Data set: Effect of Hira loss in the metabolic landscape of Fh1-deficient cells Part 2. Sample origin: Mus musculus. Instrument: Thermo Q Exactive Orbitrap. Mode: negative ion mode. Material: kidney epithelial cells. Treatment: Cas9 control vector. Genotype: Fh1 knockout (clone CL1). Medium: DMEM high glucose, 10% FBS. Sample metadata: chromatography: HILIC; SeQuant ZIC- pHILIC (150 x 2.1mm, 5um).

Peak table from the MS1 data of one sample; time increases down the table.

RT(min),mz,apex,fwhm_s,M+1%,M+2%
10.59,369.014,1.1e5,9,-,-
10.59,521.100,9.0e4,6,-,-
10.61,171.078,5.8e5,11,-,-
10.61,460.144,2.7e5,10,-,-
10.61,334.106,2.2e5,10,-,-
10.61,347.032,2.1e5,10,-,-
10.61,231.045,1.7e5,11,-,-
10.61,215.067,1.4e5,13,-,-
10.61,266.088,9.8e4,14,-,-
10.63,220.029,4.1e5,14,-,-
10.63,74.025,3.9e5,6,-,-
10.63,499.118,3.7e5,9,16,-
10.63,330.980,8.4e4,9,-,-
10.65,134.895,1.0e5,15,-,-
10.65,328.982,9.4e4,6,-,-
10.65,202.018,9.0e4,11,-,-
10.65,366.106,9.0e4,8,-,-
10.67,686.101,9.0e5,9,23,6
10.67,118.051,8.8e5,8,-,-
10.67,194.906,3.9e5,10,-,-
10.67,175.061,2.1e5,13,-,-
10.67,875.208,1.9e5,9,56,-
10.67,897.189,1.4e5,9,-,-
10.67,243.088,1.1e5,15,-,-
10.67,444.199,1.1e5,8,-,-
10.67,206.047,1.0e5,9,-,-
10.67,299.025,9.4e4,9,-,-
10.67,300.120,9.2e4,6,-,-
10.67,407.124,8.9e4,14,-,-
10.67,120.013,8.5e4,13,-,-
10.69,309.110,7.3e5,9,13,-
10.69,116.929,3.4e5,24,-,-
10.69,215.033,2.8e5,6,-,-
10.69,329.124,2.4e5,40,-,-
10.69,156.067,2.3e5,26,-,-
10.69,152.002,2.1e5,15,-,-
10.69,327.077,2.1e5,7,-,-
10.69,113.025,1.9e5,14,-,-
10.69,73.794,1.7e5,9,-,-
10.69,282.065,1.6e5,9,-,-
